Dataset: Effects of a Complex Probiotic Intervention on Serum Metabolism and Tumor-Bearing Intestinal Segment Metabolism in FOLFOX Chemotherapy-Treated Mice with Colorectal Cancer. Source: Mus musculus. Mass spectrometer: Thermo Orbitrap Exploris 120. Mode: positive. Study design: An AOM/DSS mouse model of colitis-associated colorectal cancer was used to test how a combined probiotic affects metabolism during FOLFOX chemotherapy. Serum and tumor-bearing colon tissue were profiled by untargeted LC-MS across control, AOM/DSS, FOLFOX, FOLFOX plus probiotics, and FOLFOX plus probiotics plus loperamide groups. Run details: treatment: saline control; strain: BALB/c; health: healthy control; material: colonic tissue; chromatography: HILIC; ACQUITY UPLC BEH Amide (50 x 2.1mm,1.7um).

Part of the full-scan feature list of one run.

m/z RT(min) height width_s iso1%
74.099 0.17 1.5e5 5 -
460.293 0.24 1.2e6 3 -
364.342 0.24 8.5e5 4 -
900.800 0.25 2.9e6 3 56
872.770 0.25 2.6e6 3 -
83.060 0.25 2.6e6 24 -
898.785 0.25 2.0e6 3 -
706.598 0.25 1.6e6 3 -
680.582 0.26 2.8e6 3 -
657.483 0.26 2.4e6 5 -
639.496 0.26 2.3e6 3 39
641.512 0.26 2.2e6 3 -
662.571 0.26 2.2e6 3 -
876.799 0.26 2.1e6 3 52
678.567 0.26 2.0e6 3 -
902.815 0.26 1.9e6 3 41
309.242 0.26 1.9e6 2 -
848.769 0.26 1.8e6 3 -
648.521 0.26 1.8e6 3 -
704.582 0.26 1.5e6 3 -
423.326 0.26 1.2e6 7 -
447.383 0.26 9.4e5 3 -
850.783 0.26 6.6e5 3 -
340.232 0.27 2.2e6 4 -
445.368 0.27 1.7e6 3 -
336.311 0.27 1.2e6 5 -
319.284 0.27 8.3e5 4 -
313.274 0.27 5.8e5 3 -
311.258 0.27 5.7e5 3 -
533.383 0.27 3.6e5 4 -
463.303 0.28 2.8e6 3 -
256.263 0.28 2.8e6 2 -
361.274 0.28 2.4e6 3 -
424.363 0.28 2.2e6 3 -
348.290 0.28 1.9e6 3 -
310.258 0.28 1.5e6 3 -
581.240 0.28 1.4e6 4 -
452.394 0.28 1.3e6 4 -
380.337 0.28 1.2e6 3 -
496.421 0.28 1.1e6 5 -
